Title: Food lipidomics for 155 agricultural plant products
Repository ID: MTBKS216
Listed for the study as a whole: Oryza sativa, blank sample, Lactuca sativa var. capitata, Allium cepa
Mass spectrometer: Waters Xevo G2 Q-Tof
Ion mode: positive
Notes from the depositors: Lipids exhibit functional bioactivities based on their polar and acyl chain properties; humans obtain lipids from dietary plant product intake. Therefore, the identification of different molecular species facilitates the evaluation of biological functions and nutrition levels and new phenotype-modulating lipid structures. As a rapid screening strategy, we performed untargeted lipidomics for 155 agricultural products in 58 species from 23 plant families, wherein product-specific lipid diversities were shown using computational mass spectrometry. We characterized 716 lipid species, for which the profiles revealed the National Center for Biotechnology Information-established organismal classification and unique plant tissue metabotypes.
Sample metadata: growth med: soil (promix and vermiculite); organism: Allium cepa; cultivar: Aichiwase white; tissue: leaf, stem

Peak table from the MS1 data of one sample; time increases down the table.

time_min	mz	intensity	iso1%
0.24	395.073	5.6e3	19
0.24	195.064	2.6e3	-
0.25	374.997	2.1e4	14
0.25	534.996	9.5e3	-
0.25	118.088	1.7e3	-
0.27	538.994	2.5e4	-
0.27	541.003	2.4e4	-
0.27	394.988	1.6e4	-
0.27	314.139	1.1e4	-
0.27	537.013	1.0e4	-
0.27	259.023	8.6e3	-
0.27	288.978	8.4e3	-
0.27	543.003	7.5e3	-
0.27	337.041	6.6e3	-
0.27	210.992	4.0e3	-
0.27	344.149	3.3e3	-
0.27	209.153	2.8e3	-
0.27	370.063	1.9e3	-
0.27	177.054	1.8e3	-
0.31	503.049	4.1e4	-
0.31	501.038	3.5e4	25
0.31	357.031	2.7e4	-
0.31	505.049	1.0e4	-
0.31	267.018	9.1e3	-
0.31	413.035	8.1e3	-
0.31	497.042	6.2e3	-
0.31	359.028	5.5e3	-
0.31	313.060	4.9e3	-
0.31	133.015	4.5e3	-
0.31	429.034	3.5e3	-
0.31	450.998	3.4e3	-
0.31	533.013	3.2e3	-
0.31	871.469	3.2e3	62
0.31	115.076	3.1e3	-
0.31	179.021	2.5e3	-
0.31	519.031	1.8e3	-
0.31	519.056	1.8e3	-
0.31	415.046	1.7e3	-
0.35	113.042	3.2e4	5
0.35	131.053	2.1e4	7
